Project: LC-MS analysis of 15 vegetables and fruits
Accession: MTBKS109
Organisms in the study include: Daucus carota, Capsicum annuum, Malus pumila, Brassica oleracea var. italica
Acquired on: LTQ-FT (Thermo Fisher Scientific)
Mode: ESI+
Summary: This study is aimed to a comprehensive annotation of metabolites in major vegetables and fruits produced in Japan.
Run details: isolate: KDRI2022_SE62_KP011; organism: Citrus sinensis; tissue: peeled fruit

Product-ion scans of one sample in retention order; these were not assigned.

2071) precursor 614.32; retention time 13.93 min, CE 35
strong (>30%): 443.16
medium (5-30%): 272.22 327.25 434.10 452.14 470.18 471.30
weak (<5%): 280.71 307.49 309.65 328.09 353.38 408.15 579.25

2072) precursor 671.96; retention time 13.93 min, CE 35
strong (>30%): 287.15 429.24 430.00 509.17 528.00
medium (5-30%): 329.11 381.20 415.05 419.42 491.04 510.11 527.33 572.90 628.03

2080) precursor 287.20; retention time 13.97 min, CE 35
strong (>30%): 144.01

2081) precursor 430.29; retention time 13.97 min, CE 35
strong (>30%): 287.15
weak (<5%): 144.08

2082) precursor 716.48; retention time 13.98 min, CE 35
strong (>30%): 572.61 584.45 697.85
medium (5-30%): 428.06 452.04 485.25 573.24

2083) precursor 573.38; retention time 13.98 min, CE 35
strong (>30%): 229.24 287.21 423.42 430.10 467.26 498.34
medium (5-30%): 411.17 428.94 527.06

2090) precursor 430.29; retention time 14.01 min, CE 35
strong (>30%): 287.11
weak (<5%): 144.02

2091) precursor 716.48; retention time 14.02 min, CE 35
strong (>30%): 452.14 573.37
medium (5-30%): 584.15

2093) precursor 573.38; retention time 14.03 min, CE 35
strong (>30%): 287.42 291.01 393.10 411.00 421.27 430.32 492.33
medium (5-30%): 557.12

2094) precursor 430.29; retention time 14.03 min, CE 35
strong (>30%): 287.13 288.20

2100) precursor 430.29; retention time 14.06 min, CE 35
strong (>30%): 287.19
weak (<5%): 144.04

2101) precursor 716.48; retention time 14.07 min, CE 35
strong (>30%): 485.13 572.83 573.44
medium (5-30%): 287.08 341.98 356.21 429.87 443.31 463.42 513.58 584.37 626.18 652.13 698.30

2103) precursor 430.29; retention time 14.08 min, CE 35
strong (>30%): 287.09 288.21
medium (5-30%): 143.98 412.36 413.20
weak (<5%): 294.99 366.86 370.99 394.06 401.12

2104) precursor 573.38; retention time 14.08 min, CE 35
strong (>30%): 264.96 287.12 307.06 366.95 393.22 396.90 411.11 429.70 440.74 554.98
medium (5-30%): 211.03 277.13 309.09 351.16

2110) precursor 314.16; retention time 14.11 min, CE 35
strong (>30%): 120.87 151.95
weak (<5%): 90.93 92.93 102.92 296.20

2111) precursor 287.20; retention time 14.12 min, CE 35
strong (>30%): 144.01 144.98

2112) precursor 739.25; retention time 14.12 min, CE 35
strong (>30%): 278.97 323.13 397.11 457.10 577.06 606.11 721.30
medium (5-30%): 284.88 372.23 474.43 475.26 558.22 576.12 685.47

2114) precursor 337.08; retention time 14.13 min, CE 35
strong (>30%): 318.96
medium (5-30%): 126.98 144.89 146.88 174.13 174.98 192.89 272.91 290.93 301.03
weak (<5%): 96.82 128.96 254.92 283.00

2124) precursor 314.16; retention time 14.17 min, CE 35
strong (>30%): 120.97 151.97
weak (<5%): 90.94 92.85 102.88 296.20

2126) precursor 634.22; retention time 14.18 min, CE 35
strong (>30%): 301.02 319.05 336.91
medium (5-30%): 254.95 282.96 318.44 454.06 472.05 498.80
weak (<5%): 192.98 236.89 273.05 445.02 462.98

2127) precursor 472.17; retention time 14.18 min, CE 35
strong (>30%): 337.03 454.11
medium (5-30%): 310.09 319.09 453.49
weak (<5%): 174.90 193.06 274.28 291.96 293.00 300.87 366.13 436.24

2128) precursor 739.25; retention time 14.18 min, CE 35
strong (>30%): 314.20 392.17 416.97 445.33 472.30 474.19 535.14 550.01 575.04 577.03 606.26 664.66 722.14 730.85

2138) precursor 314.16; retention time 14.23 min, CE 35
strong (>30%): 120.92 151.98
weak (<5%): 90.92 92.89 102.85 296.21

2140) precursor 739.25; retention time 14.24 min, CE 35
strong (>30%): 265.12 322.92 397.01 417.20 474.66 532.23 558.22 576.43 577.05 607.39 721.13 729.93
medium (5-30%): 456.63 516.86

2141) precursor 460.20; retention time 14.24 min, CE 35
strong (>30%): 279.93 297.96 314.20
medium (5-30%): 152.07 289.18 306.97 324.91 442.29
weak (<5%): 144.91 230.40 258.05 288.42 310.54 328.20

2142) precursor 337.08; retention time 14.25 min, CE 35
strong (>30%): 318.96
medium (5-30%): 126.94 144.92 146.92 174.25 174.98 192.91 254.95 272.96 282.90 290.95 300.94
weak (<5%): 96.88 128.82

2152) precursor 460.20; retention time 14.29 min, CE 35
strong (>30%): 280.04 297.91 314.22
medium (5-30%): 144.93 151.91 162.93 229.24 258.86 288.46 289.15 306.81 324.44 325.05 442.14

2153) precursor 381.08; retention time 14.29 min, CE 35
strong (>30%): 200.98 219.03 363.22
medium (5-30%): 144.07 204.14 215.76 260.70 263.88 321.06 362.58 371.20 372.28
weak (<5%): 198.97 247.17

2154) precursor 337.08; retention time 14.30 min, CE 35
strong (>30%): 318.99
medium (5-30%): 126.97 144.85 146.95 174.21 174.90 192.99 273.04 290.89 301.04
weak (<5%): 128.95 162.88 255.01 282.93

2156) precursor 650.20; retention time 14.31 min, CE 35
strong (>30%): 307.22 308.17 366.88 478.47 613.28 614.21 632.15
medium (5-30%): 318.69 324.84 337.14 398.15 427.74 470.05 488.05

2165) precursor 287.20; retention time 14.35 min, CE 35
strong (>30%): 144.01

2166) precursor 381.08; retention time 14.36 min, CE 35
strong (>30%): 200.94 218.94
medium (5-30%): 244.94 246.02 254.03 263.43 277.98 334.88 338.35 362.97 373.19
weak (<5%): 244.16 337.17 372.22

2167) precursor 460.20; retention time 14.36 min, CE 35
strong (>30%): 279.95 297.84 314.22
medium (5-30%): 144.92 152.19 258.95 289.06 324.90 342.75 442.38
weak (<5%): 136.02 246.92 271.05 424.52

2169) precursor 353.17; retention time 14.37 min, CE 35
strong (>30%): 159.96 191.03 310.23 322.13
medium (5-30%): 148.09

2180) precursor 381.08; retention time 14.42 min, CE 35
strong (>30%): 200.98 218.94
medium (5-30%): 251.04 291.21 319.31 337.19 363.31
weak (<5%): 144.01 178.81 243.17 261.03 292.81 320.92 362.13

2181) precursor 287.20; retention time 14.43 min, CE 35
strong (>30%): 143.98

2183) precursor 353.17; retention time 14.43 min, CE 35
strong (>30%): 160.03 191.02 310.17 322.11
medium (5-30%): 147.98
weak (<5%): 335.16

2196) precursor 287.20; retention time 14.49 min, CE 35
strong (>30%): 143.99

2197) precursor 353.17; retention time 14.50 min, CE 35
strong (>30%): 160.00 191.01 310.12 322.13
medium (5-30%): 147.96
weak (<5%): 292.18

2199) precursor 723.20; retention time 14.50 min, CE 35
strong (>30%): 499.06 542.05 561.14 585.24 591.46 623.10 641.05 669.47 692.51 704.81 705.44
medium (5-30%): 321.15 349.09 440.89

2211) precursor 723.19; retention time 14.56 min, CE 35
strong (>30%): 380.97 500.60 543.07 561.35 577.46 663.73
medium (5-30%): 398.96 509.25 517.91 539.47 546.99 560.00 686.30 687.18

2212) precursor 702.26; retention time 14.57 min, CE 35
strong (>30%): 245.23 510.37 530.07 531.28 539.25 540.19 573.18 580.20 653.20 684.24
medium (5-30%): 430.72 471.17 492.18 499.46

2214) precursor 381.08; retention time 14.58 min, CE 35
strong (>30%): 200.88 202.10 219.09 220.04 267.05 322.17 364.19
medium (5-30%): 209.33 249.13 308.57 327.61 337.97 346.10 369.79

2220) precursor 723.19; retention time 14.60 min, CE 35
strong (>30%): 219.11 325.08 378.91 541.95 548.92 560.91 632.92 662.07 669.05 704.24
medium (5-30%): 234.89 294.00 560.17 705.28

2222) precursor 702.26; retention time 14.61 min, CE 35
strong (>30%): 359.98 530.49
medium (5-30%): 244.91 348.19 468.15 491.94 539.76 569.52 583.68 658.30 684.23
weak (<5%): 239.20 579.93

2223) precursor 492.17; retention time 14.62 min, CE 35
strong (>30%): 149.90
medium (5-30%): 184.96 345.24 360.20 393.23 473.82 474.49
weak (<5%): 242.25 261.17 295.00 302.66 330.26 378.83 430.38

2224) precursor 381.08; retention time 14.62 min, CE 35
strong (>30%): 200.94 201.97 218.98 220.10 322.21
medium (5-30%): 216.19 249.16 253.06 261.48 266.93 291.98 300.62 323.17 363.81

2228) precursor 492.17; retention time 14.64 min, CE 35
strong (>30%): 149.93 393.14
medium (5-30%): 344.99 349.46 360.32 402.16 447.29
weak (<5%): 185.06 261.20 312.63 330.11 446.36 474.20

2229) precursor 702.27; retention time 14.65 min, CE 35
strong (>30%): 342.86 417.55 438.13 522.08 530.48 539.23 580.27 683.98
medium (5-30%): 220.88 306.02 359.27 475.86 540.45 561.87

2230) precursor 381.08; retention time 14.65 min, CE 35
strong (>30%): 200.93 201.90 219.00 219.93
medium (5-30%): 222.25 248.98 253.10 267.13 269.75 309.50 315.24 322.18 335.99 364.06

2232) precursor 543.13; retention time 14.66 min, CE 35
strong (>30%): 381.11
medium (5-30%): 276.99 306.93 363.10 370.37 371.22 396.88
weak (<5%): 289.11 290.25 336.86 408.96

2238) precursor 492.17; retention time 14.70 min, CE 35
strong (>30%): 149.97
medium (5-30%): 360.27 393.20
weak (<5%): 312.11 402.33 474.18

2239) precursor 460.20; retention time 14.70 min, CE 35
strong (>30%): 314.25
medium (5-30%): 152.01 263.03 279.77 289.02 297.62 298.23 310.18 324.74 345.19 361.24 415.31 427.67 442.36

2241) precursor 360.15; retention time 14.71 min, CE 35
strong (>30%): 315.19 325.77 343.19 343.88
medium (5-30%): 180.17 233.98 270.92 272.54 273.19 280.19 289.93 317.10 324.92 351.75

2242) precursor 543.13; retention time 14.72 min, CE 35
strong (>30%): 363.07 381.09
medium (5-30%): 276.98 306.99 370.50 371.16 396.97
weak (<5%): 289.92 336.78 371.93

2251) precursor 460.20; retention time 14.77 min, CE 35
strong (>30%): 279.94 314.26 324.92
medium (5-30%): 244.13 262.89 271.29 289.11 297.99 327.97 342.99 345.27 369.98 415.14 443.27

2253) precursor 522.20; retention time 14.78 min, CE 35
strong (>30%): 245.72 324.80 342.95 360.02 430.04 486.96
medium (5-30%): 176.90 289.08 307.04 348.16 382.33 418.10 447.15 473.98

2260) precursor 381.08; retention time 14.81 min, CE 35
strong (>30%): 200.93 218.95
medium (5-30%): 290.31 315.63 322.13 335.06 345.04 363.01 375.00
weak (<5%): 260.82 291.33 317.20 320.97 337.10

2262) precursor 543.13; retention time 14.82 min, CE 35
strong (>30%): 363.16 381.07
medium (5-30%): 276.96 306.96 370.85 396.94
weak (<5%): 289.22 290.08 337.04 371.75

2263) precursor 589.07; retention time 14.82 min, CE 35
strong (>30%): 409.05 427.05
medium (5-30%): 276.91 306.93 336.82 367.02 391.04 397.02 570.96
weak (<5%): 318.93 373.04 426.04 544.03 545.12

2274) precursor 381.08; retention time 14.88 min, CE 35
strong (>30%): 200.97 218.94
medium (5-30%): 290.91 321.21 326.59 337.04 363.01
weak (<5%): 234.01 234.99 247.24 251.00 289.21 334.94 345.02

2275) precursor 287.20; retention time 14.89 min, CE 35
strong (>30%): 143.99

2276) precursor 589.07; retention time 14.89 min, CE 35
strong (>30%): 409.00 426.95
medium (5-30%): 277.00 306.87 337.00 366.93 390.91 396.92 570.98
weak (<5%): 318.97 373.05 425.06 544.17 545.09

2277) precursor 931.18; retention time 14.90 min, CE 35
strong (>30%): 444.99 520.52 589.06 783.26 798.18

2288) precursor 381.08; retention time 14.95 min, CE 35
strong (>30%): 201.00 219.12
medium (5-30%): 218.40 337.06 363.00
weak (<5%): 146.90 188.03 217.14 264.01 285.15 335.02

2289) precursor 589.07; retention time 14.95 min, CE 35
strong (>30%): 409.06 427.02
medium (5-30%): 277.01 306.87 336.95 366.91 391.02 396.92 544.00 571.07
weak (<5%): 319.01 373.00 425.92 545.04

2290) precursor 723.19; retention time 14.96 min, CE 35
strong (>30%): 266.94 309.32 366.91 378.98 380.47 383.29 452.00 470.90 541.06 542.43 561.07 625.13 632.17 633.04

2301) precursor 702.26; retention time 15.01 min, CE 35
strong (>30%): 456.25 530.83 532.13 570.27
medium (5-30%): 360.04 420.30 448.85 507.56 522.15 531.45 552.78 580.29 630.14 684.33

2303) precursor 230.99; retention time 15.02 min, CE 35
strong (>30%): 141.93 142.98 212.19 213.01
medium (5-30%): 69.92 124.95 139.97 144.04 147.17 171.05 183.14 184.91 195.09 202.08

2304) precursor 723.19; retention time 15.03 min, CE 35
strong (>30%): 518.00 561.06 669.08 705.37
medium (5-30%): 304.89 360.92 482.91 531.19 541.01 560.29 601.89 625.20 633.44 661.96

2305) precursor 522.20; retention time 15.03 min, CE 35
strong (>30%): 325.21 342.48 504.71
medium (5-30%): 162.99 177.05 283.22 288.92 306.62 310.27 324.53 360.32 372.17 487.34 503.67

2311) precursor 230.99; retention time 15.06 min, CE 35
strong (>30%): 142.11 143.13 213.14
medium (5-30%): 69.99 71.02 96.80 124.88 126.69 140.18 144.10 169.03 184.92 194.19 212.12

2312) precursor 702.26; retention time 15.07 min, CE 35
strong (>30%): 530.78
medium (5-30%): 345.89 359.93 420.10 457.87 469.50 499.14 509.79 540.38 590.07 648.38 684.50

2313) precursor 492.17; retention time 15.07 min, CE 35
strong (>30%): 149.93
medium (5-30%): 360.25 393.21 473.84
weak (<5%): 185.11 261.21 312.19 328.82 330.26 345.08 359.18 402.13 412.24 456.44

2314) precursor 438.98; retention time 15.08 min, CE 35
strong (>30%): 420.94
medium (5-30%): 333.06 394.00 395.07 403.09
weak (<5%): 304.97 314.98 376.89

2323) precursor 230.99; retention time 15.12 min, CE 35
strong (>30%): 126.92 140.05 142.06 143.04 213.00
medium (5-30%): 81.00 108.99 144.22 156.16 171.02 185.00 189.04 195.13 203.01

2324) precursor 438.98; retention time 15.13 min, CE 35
strong (>30%): 420.92
medium (5-30%): 333.06 394.06 395.08 402.99
weak (<5%): 305.08 315.08 377.02

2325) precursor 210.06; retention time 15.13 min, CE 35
strong (>30%): 192.81
medium (5-30%): 174.93

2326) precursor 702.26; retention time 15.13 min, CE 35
strong (>30%): 405.98 522.11 531.00 605.38 684.61
medium (5-30%): 233.07 301.05 463.16 469.31 480.31 540.27 550.48 552.52 571.99

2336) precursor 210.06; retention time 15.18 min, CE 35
strong (>30%): 192.83
medium (5-30%): 174.84

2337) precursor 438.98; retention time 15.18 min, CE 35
strong (>30%): 421.03
medium (5-30%): 332.99 377.00 393.99 395.03 403.05
weak (<5%): 305.07 314.97

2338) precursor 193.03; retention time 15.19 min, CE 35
strong (>30%): 174.86
medium (5-30%): 146.87

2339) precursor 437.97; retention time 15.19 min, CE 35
strong (>30%): 393.99
weak (<5%): 418.97 419.97

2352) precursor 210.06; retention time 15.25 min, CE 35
strong (>30%): 192.83
medium (5-30%): 174.96

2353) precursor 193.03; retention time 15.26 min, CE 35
strong (>30%): 174.86
medium (5-30%): 146.83

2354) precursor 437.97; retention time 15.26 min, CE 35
strong (>30%): 393.94
weak (<5%): 418.95 419.93

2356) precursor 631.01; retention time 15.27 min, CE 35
strong (>30%): 438.95
medium (5-30%): 420.96

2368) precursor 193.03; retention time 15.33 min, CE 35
strong (>30%): 174.85
medium (5-30%): 146.93

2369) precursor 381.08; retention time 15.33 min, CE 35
strong (>30%): 201.00 219.05
medium (5-30%): 179.17 202.05 218.43 235.77 252.90 363.04
weak (<5%): 189.11 250.98 306.21 322.17 333.96 345.02

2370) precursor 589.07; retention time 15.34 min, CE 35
strong (>30%): 409.05 426.99
medium (5-30%): 276.93 306.88 336.94 366.93 391.09 396.97 426.08 544.01 571.15
weak (<5%): 318.97 396.30 408.04

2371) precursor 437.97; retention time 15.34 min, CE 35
strong (>30%): 393.96
medium (5-30%): 418.96
weak (<5%): 419.95
